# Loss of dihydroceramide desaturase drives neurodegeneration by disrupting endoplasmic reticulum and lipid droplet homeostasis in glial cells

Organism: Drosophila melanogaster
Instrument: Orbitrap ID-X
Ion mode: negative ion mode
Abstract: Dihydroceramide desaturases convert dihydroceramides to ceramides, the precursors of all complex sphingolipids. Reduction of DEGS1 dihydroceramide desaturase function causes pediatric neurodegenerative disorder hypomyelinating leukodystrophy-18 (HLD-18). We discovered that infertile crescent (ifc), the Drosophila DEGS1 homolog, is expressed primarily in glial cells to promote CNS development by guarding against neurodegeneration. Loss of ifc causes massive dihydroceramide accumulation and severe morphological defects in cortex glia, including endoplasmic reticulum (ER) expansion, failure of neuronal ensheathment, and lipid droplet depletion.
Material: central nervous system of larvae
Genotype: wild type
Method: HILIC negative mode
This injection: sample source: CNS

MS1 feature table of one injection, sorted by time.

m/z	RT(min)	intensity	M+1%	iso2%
87.045	6.04	4.1e3	-	-
367.047	6.04	3.5e3	-	-
365.151	6.04	2.7e3	-	-
197.022	6.04	2.4e3	-	-
503.109	6.04	1.8e3	-	-
371.072	6.07	2.0e4	-	-
114.020	6.07	1.8e4	-	-
196.023	6.07	1.0e4	-	-
127.051	6.07	2.9e3	-	-
385.129	6.07	2.0e3	-	-
329.074	6.07	2.0e3	-	-
175.038	6.10	6.4e3	-	-
109.041	6.10	4.7e3	-	-
114.018	6.10	2.6e3	-	-
175.042	6.13	1.5e4	13	-
329.061	6.13	1.5e4	-	-
115.004	6.13	6.0e3	-	-
309.082	6.13	4.1e3	-	-
107.934	6.13	2.8e3	-	-
115.076	6.13	2.1e3	-	-
113.036	6.17	2.5e4	-	-
287.050	6.17	1.4e4	-	-
154.012	6.17	7.9e3	-	-
129.056	6.17	3.6e3	-	-
85.030	6.17	3.5e3	-	-
122.025	6.17	2.9e3	-	-
131.045	6.20	2.4e4	-	-
156.946	6.20	5.3e3	-	-
88.004	6.20	5.3e3	-	-
158.036	6.20	3.1e3	-	-
127.051	6.23	1.3e4	-	-
540.056	6.23	5.9e3	-	-
167.044	6.23	3.7e3	-	-
132.929	6.23	3.3e3	-	-
113.036	6.26	2.5e4	-	-
145.060	6.26	2.1e4	-	-
125.900	6.26	9.5e3	-	-
100.986	6.26	8.5e3	-	-
130.931	6.26	8.4e3	-	-
172.063	6.26	5.8e3	-	-
78.959	6.26	4.5e3	-	-
297.244	6.26	4.4e3	-	-
115.040	6.26	3.2e3	-	-
170.036	6.26	3.0e3	-	-
103.015	6.26	2.8e3	-	-
183.067	6.26	2.6e3	-	-
74.991	6.26	2.6e3	-	-
136.943	6.26	2.3e3	-	-
150.989	6.26	2.3e3	-	-
267.233	6.26	2.2e3	-	-
518.161	6.26	2.2e3	-	-
174.067	6.26	1.9e3	-	-
89.024	6.29	2.2e4	-	-
387.115	6.29	2.2e4	-	-
377.086	6.29	2.0e4	-	-
255.229	6.29	1.7e4	-	-
341.093	6.29	1.4e4	-	-
483.147	6.29	1.2e4	-	-
82.030	6.29	1.0e4	-	-
283.259	6.29	9.2e3	-	-
112.052	6.29	9.2e3	-	-
174.957	6.29	8.6e3	-	-
121.029	6.29	8.0e3	-	-
111.020	6.29	7.6e3	-	-
157.123	6.29	7.4e3	-	-
133.041	6.29	7.0e3	-	-
96.009	6.29	7.0e3	-	-
130.041	6.29	6.8e3	-	-
552.198	6.29	6.0e3	-	-
102.020	6.29	6.0e3	-	-
109.041	6.29	5.8e3	-	-
138.031	6.29	5.7e3	-	-
153.030	6.29	5.6e3	-	-
110.025	6.29	5.4e3	-	-
269.212	6.29	5.3e3	-	-
106.041	6.29	5.3e3	-	-
143.035	6.29	5.2e3	-	-
164.072	6.29	5.1e3	-	-
162.982	6.29	4.9e3	-	-
181.052	6.29	4.9e3	-	-
719.203	6.29	4.7e3	-	-
155.046	6.29	4.6e3	-	-
279.233	6.29	4.6e3	-	-
115.051	6.29	4.6e3	-	-
212.835	6.29	4.4e3	-	-
144.975	6.29	4.2e3	-	-
124.040	6.29	4.1e3	-	-
85.004	6.29	4.0e3	-	-
158.036	6.29	4.0e3	-	-
111.056	6.29	3.9e3	-	-
113.024	6.29	3.8e3	-	-
143.036	6.29	3.4e3	-	-
136.040	6.29	3.3e3	-	-
160.051	6.29	3.3e3	-	-
131.036	6.29	3.3e3	-	-
68.996	6.29	3.3e3	-	-
100.040	6.29	3.2e3	-	-
174.986	6.29	3.2e3	-	-
143.071	6.29	3.1e3	-	-
217.022	6.29	3.1e3	-	-
277.129	6.29	3.0e3	-	-
158.082	6.29	3.0e3	-	-
327.309	6.29	3.0e3	-	-
150.056	6.29	2.9e3	-	-
239.140	6.29	2.9e3	-	-
84.009	6.29	2.9e3	-	-
168.050	6.29	2.8e3	-	-
132.057	6.29	2.8e3	-	-
122.024	6.29	2.8e3	-	-
502.141	6.29	2.7e3	-	-
140.025	6.29	2.7e3	-	-
196.063	6.29	2.6e3	-	-
147.056	6.29	2.5e3	-	-
155.036	6.29	2.4e3	-	-
71.013	6.29	2.3e3	-	-
164.046	6.29	2.3e3	-	-
259.118	6.29	2.2e3	-	-
173.082	6.29	2.2e3	-	-
129.030	6.29	2.2e3	-	-
126.031	6.29	2.2e3	-	-
202.079	6.29	2.2e3	-	-
146.036	6.29	2.1e3	-	-
161.047	6.29	2.0e3	-	-
108.045	6.29	2.0e3	-	-
339.199	6.29	1.8e3	-	-
270.813	6.32	2.5e4	-	-
343.020	6.32	1.9e4	-	-
114.936	6.32	1.3e4	-	-
134.047	6.32	1.3e4	-	-
141.021	6.32	1.3e4	13	-
85.277	6.32	1.2e4	-	-
157.052	6.32	1.2e4	13	-
591.100	6.32	1.2e4	-	-
78.959	6.32	1.1e4	-	-
148.040	6.32	1.0e4	-	-
705.206	6.32	7.3e3	-	-
685.137	6.32	7.0e3	-	-
142.051	6.32	6.7e3	-	-
401.130	6.32	6.5e3	-	-
75.915	6.32	6.5e3	-	-
75.914	6.32	5.0e3	-	-
105.046	6.32	4.8e3	-	-
379.083	6.32	4.6e3	-	-
144.020	6.32	4.6e3	-	-
169.098	6.32	4.6e3	-	-
162.031	6.32	4.5e3	-	-
118.041	6.32	4.5e3	-	-
171.103	6.32	4.3e3	-	-
144.057	6.32	4.2e3	-	-
439.086	6.32	4.0e3	-	-
81.046	6.32	3.9e3	-	-
465.136	6.32	3.8e3	-	-
127.897	6.32	3.7e3	-	-
123.056	6.32	3.6e3	-	-
142.041	6.32	3.4e3	-	-
196.867	6.32	3.4e3	-	-
154.942	6.32	3.2e3	-	-
178.048	6.32	3.1e3	-	-
77.014	6.32	3.1e3	-	-
192.988	6.32	3.1e3	-	-
187.097	6.32	3.0e3	-	-
151.051	6.32	2.9e3	-	-
119.035	6.32	2.8e3	-	-
165.030	6.32	2.8e3	-	-
171.031	6.32	2.6e3	-	-
194.868	6.32	2.6e3	-	-
167.036	6.32	2.6e3	-	-
171.139	6.32	2.6e3	-	-
133.052	6.32	2.6e3	-	-
107.050	6.32	2.5e3	-	-
221.155	6.32	2.5e3	-	-
406.096	6.32	2.5e3	-	-
185.081	6.32	2.5e3	-	-
135.056	6.32	2.3e3	-	-
72.993	6.32	2.2e3	-	-
80.975	6.32	2.1e3	-	-
212.962	6.32	2.0e3	-	-
134.061	6.32	2.0e3	-	-
185.118	6.32	1.9e3	-	-
149.034	6.32	1.9e3	-	-
152.046	6.32	1.9e3	-	-
257.240	6.32	1.8e3	-	-
120.020	6.32	1.8e3	-	-
173.495	6.35	1.1e4	-	-
102.055	6.35	9.0e3	-	-
105.936	6.35	8.1e3	-	-
135.045	6.35	7.1e3	-	-
135.945	6.35	6.8e3	-	-
116.934	6.35	6.4e3	-	-
75.009	6.35	6.1e3	-	-
120.057	6.35	4.7e3	-	-
107.934	6.35	4.6e3	-	-
125.036	6.35	4.4e3	-	-
144.975	6.35	4.2e3	-	-
535.105	6.35	3.9e3	-	-
143.108	6.35	3.5e3	-	-
154.026	6.35	3.3e3	-	-
122.036	6.35	3.1e3	-	-
245.093	6.35	2.6e3	-	-
145.041	6.35	2.5e3	-	-
